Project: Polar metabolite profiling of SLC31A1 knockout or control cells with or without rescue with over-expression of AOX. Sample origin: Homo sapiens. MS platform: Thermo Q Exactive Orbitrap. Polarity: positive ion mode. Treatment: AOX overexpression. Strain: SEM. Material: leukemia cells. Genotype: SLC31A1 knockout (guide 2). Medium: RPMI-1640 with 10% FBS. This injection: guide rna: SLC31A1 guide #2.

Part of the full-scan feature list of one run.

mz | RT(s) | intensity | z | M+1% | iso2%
233.085 | 192 | 3.8e4 | - | - | -
120.068 | 194 | 2.2e5 | - | - | -
165.066 | 194 | 1.0e5 | - | - | -
193.078 | 194 | 7.0e4 | - | - | -
80.049 | 194 | 6.0e4 | - | - | -
167.074 | 194 | 5.5e4 | - | - | -
185.084 | 195 | 3.2e5 | - | - | -
846.896 | 195 | 2.8e5 | 1 | 37 | 32
186.089 | 195 | 2.8e5 | - | - | -
381.019 | 195 | 7.1e4 | - | - | -
112.039 | 195 | 5.2e4 | - | - | -
196.080 | 195 | 4.8e4 | - | - | -
138.079 | 195 | 4.7e4 | - | - | -
124.059 | 195 | 4.0e4 | - | - | -
192.138 | 195 | 3.7e4 | - | - | -
478.952 | 197 | 2.5e5 | - | - | -
479.944 | 197 | 2.3e5 | - | - | -
152.071 | 197 | 2.3e5 | - | - | -
323.103 | 197 | 1.2e5 | - | - | -
177.066 | 197 | 9.0e4 | - | - | -
721.502 | 197 | 8.0e4 | - | - | -
136.063 | 197 | 6.7e4 | - | - | -
685.014 | 197 | 6.6e4 | - | - | -
187.079 | 197 | 5.7e4 | - | - | -
158.190 | 197 | 5.6e4 | - | - | -
795.602 | 197 | 3.7e4 | - | - | -
449.967 | 198 | 1.5e5 | - | - | -
412.935 | 198 | 8.2e4 | - | - | -
134.060 | 198 | 7.4e4 | - | - | -
428.950 | 198 | 7.2e4 | - | - | -
446.224 | 198 | 5.1e4 | - | - | -
111.493 | 198 | 4.9e4 | - | - | -
245.194 | 198 | 3.8e4 | - | - | -
131.034 | 200 | 1.3e5 | - | - | -
211.088 | 200 | 1.0e5 | - | - | -
269.046 | 200 | 1.0e5 | - | - | -
445.944 | 201 | 1.8e5 | - | - | -
235.007 | 201 | 9.5e4 | - | - | -
176.092 | 201 | 9.4e4 | - | - | -
150.055 | 201 | 8.4e4 | - | - | -
377.144 | 201 | 7.0e4 | - | - | -
185.026 | 201 | 5.9e4 | - | - | -
308.097 | 201 | 4.7e4 | - | - | -
375.091 | 201 | 3.7e4 | - | - | -
377.261 | 201 | 3.7e4 | - | - | -
115.039 | 201 | 3.5e4 | - | - | -
269.113 | 202 | 1.0e5 | - | - | -
136.022 | 202 | 6.1e4 | - | - | -
226.074 | 202 | 5.0e4 | - | - | -
174.076 | 204 | 3.1e5 | - | - | -
95.060 | 204 | 1.7e5 | - | - | -
185.102 | 204 | 1.6e5 | - | - | -
234.133 | 204 | 1.0e5 | - | - | -
146.118 | 204 | 5.4e4 | - | - | -
371.314 | 204 | 4.9e4 | - | - | -
132.102 | 204 | 3.9e4 | - | - | -
184.108 | 204 | 3.4e4 | - | - | -
283.174 | 204 | 3.2e4 | - | - | -
154.044 | 204 | 3.1e4 | - | - | -
84.620 | 204 | 2.7e4 | - | - | -
171.076 | 205 | 2.2e5 | - | - | -
242.066 | 205 | 5.0e4 | - | - | -
837.609 | 205 | 3.8e4 | - | - | -
707.535 | 205 | 3.4e4 | - | - | -
258.074 | 207 | 1.5e5 | - | - | -
270.061 | 207 | 8.5e4 | - | - | -
204.106 | 207 | 5.6e4 | - | - | -
116.071 | 207 | 4.7e4 | - | - | -
791.619 | 207 | 3.7e4 | - | - | -
869.937 | 208 | 9.7e4 | - | - | -
445.935 | 208 | 7.8e4 | - | - | -
84.508 | 208 | 4.8e4 | - | - | -
403.303 | 208 | 3.7e4 | - | - | -
277.200 | 208 | 3.5e4 | - | - | -
230.248 | 208 | 3.5e4 | - | - | -
272.185 | 208 | 3.4e4 | - | - | -
446.009 | 210 | 1.5e5 | - | - | -
257.090 | 210 | 1.0e5 | - | - | -
400.253 | 210 | 2.7e4 | - | - | -
214.090 | 211 | 1.6e5 | - | - | -
229.082 | 211 | 7.7e4 | - | - | -
351.081 | 211 | 3.3e4 | - | - | -
142.086 | 211 | 3.3e4 | - | - | -
270.315 | 213 | 9.0e4 | - | - | -
144.085 | 213 | 3.7e4 | - | - | -
283.092 | 213 | 3.3e4 | - | - | -
167.154 | 213 | 3.0e4 | - | - | -
257.089 | 214 | 1.1e5 | - | - | -
185.102 | 214 | 7.0e4 | - | - | -
178.050 | 214 | 3.9e4 | - | - | -
326.253 | 214 | 3.9e4 | - | - | -
133.069 | 214 | 3.1e4 | - | - | -
315.121 | 216 | 6.3e4 | - | - | -
243.061 | 216 | 5.1e4 | - | - | -
187.079 | 216 | 4.9e4 | - | - | -
192.138 | 216 | 2.9e4 | - | - | -
134.081 | 217 | 3.9e4 | - | - | -
150.112 | 219 | 2.7e5 | - | - | -
230.066 | 219 | 2.2e5 | - | - | -
229.118 | 219 | 9.8e4 | - | - | -
272.088 | 219 | 4.8e4 | - | - | -
336.109 | 219 | 4.1e4 | - | - | -
241.150 | 219 | 3.4e4 | - | - | -
259.081 | 220 | 2.8e5 | 1 | 13 | -
265.062 | 220 | 5.3e4 | - | - | -
233.085 | 220 | 3.6e4 | - | - | -
268.104 | 222 | 1.2e5 | - | - | -
179.081 | 222 | 1.1e5 | - | - | -
84.064 | 222 | 6.9e4 | - | - | -
449.980 | 222 | 6.5e4 | - | - | -
90.108 | 222 | 5.1e4 | - | - | -
108.068 | 222 | 4.0e4 | - | - | -
230.102 | 222 | 3.9e4 | - | - | -
168.089 | 222 | 3.7e4 | - | - | -
226.119 | 222 | 3.4e4 | - | - | -
293.195 | 222 | 3.2e4 | - | - | -
217.107 | 223 | 3.6e4 | - | - | -
175.144 | 223 | 3.1e4 | - | - | -
140.082 | 223 | 2.9e4 | - | - | -
147.055 | 223 | 2.6e4 | - | - | -
151.086 | 225 | 2.0e5 | - | - | -
215.066 | 225 | 1.4e5 | - | - | -
446.018 | 225 | 5.1e4 | - | - | -
871.934 | 225 | 4.4e4 | - | - | -
90.547 | 225 | 2.9e4 | - | - | -
241.082 | 225 | 2.6e4 | - | - | -
300.201 | 226 | 6.4e4 | - | - | -
209.102 | 226 | 4.2e4 | - | - | -
100.076 | 226 | 3.6e4 | - | - | -
482.404 | 226 | 3.6e4 | - | - | -
154.044 | 226 | 3.1e4 | - | - | -
237.196 | 226 | 3.1e4 | - | - | -
205.090 | 226 | 2.9e4 | - | - | -
204.106 | 226 | 2.6e4 | - | - | -
215.102 | 228 | 1.5e5 | - | - | -
270.097 | 228 | 7.8e4 | - | - | -
154.050 | 228 | 7.0e4 | - | - | -
335.006 | 228 | 4.5e4 | - | - | -
205.086 | 228 | 3.1e4 | - | - | -
411.943 | 229 | 9.7e4 | - | - | -
172.097 | 229 | 3.9e4 | - | - | -
445.729 | 229 | 3.7e4 | - | - | -
207.124 | 229 | 3.7e4 | - | - | -
144.175 | 229 | 3.6e4 | - | - | -
294.226 | 229 | 3.2e4 | - | - | -
186.149 | 229 | 2.4e4 | - | - | -
257.059 | 231 | 6.2e4 | - | - | -
230.175 | 231 | 2.6e4 | - | - | -
369.108 | 232 | 4.5e4 | - | - | -
114.055 | 232 | 3.8e4 | - | - | -
414.232 | 232 | 3.2e4 | - | - | -
216.196 | 232 | 2.9e4 | - | - | -
338.341 | 232 | 2.8e4 | - | - | -
158.100 | 232 | 2.8e4 | - | - | -
110.060 | 232 | 2.6e4 | - | - | -
414.027 | 233 | 7.9e4 | - | - | -
257.187 | 233 | 5.0e4 | - | - | -
222.031 | 233 | 3.5e4 | - | - | -
206.083 | 233 | 3.5e4 | - | - | -
155.107 | 233 | 3.4e4 | - | - | -
341.097 | 235 | 1.2e5 | - | - | -
446.002 | 235 | 1.1e5 | - | - | -
269.077 | 235 | 5.8e4 | - | - | -
257.055 | 235 | 3.0e4 | - | - | -
294.116 | 235 | 2.7e4 | - | - | -
167.154 | 236 | 3.8e4 | - | - | -
164.055 | 236 | 3.1e4 | - | - | -
791.554 | 236 | 2.9e4 | - | - | -
744.585 | 236 | 2.6e4 | - | - | -
258.061 | 238 | 3.5e4 | - | - | -
90.218 | 238 | 3.4e4 | - | - | -
308.097 | 238 | 3.3e4 | - | - | -
90.055 | 238 | 3.3e4 | - | - | -
126.074 | 238 | 2.9e4 | - | - | -
214.118 | 238 | 2.5e4 | - | - | -
157.097 | 239 | 3.3e5 | - | - | -
257.091 | 239 | 1.3e5 | - | - | -
870.939 | 239 | 4.8e4 | 1 | 58 | -
147.055 | 239 | 3.4e4 | - | - | -
180.102 | 239 | 3.0e4 | - | - | -
199.071 | 239 | 2.9e4 | - | - | -
90.547 | 239 | 2.7e4 | - | - | -
146.045 | 241 | 4.3e4 | - | - | -
312.114 | 241 | 3.1e4 | - | - | -
133.069 | 241 | 2.8e4 | - | - | -
89.997 | 242 | 3.1e5 | - | - | -
248.113 | 242 | 3.4e4 | - | - | -
774.592 | 242 | 3.0e4 | - | - | -
140.071 | 242 | 2.6e4 | - | - | -
256.965 | 244 | 4.2e4 | - | - | -
217.082 | 244 | 3.7e4 | - | - | -
233.085 | 244 | 3.1e4 | - | - | -
445.108 | 245 | 9.6e4 | - | - | -
156.102 | 245 | 3.3e4 | - | - | -
445.723 | 245 | 2.8e4 | - | - | -
810.002 | 247 | 8.8e4 | - | - | -
347.107 | 247 | 4.3e4 | - | - | -
770.558 | 247 | 3.2e4 | - | - | -
239.128 | 247 | 2.8e4 | - | - | -
536.166 | 247 | 2.8e4 | - | - | -
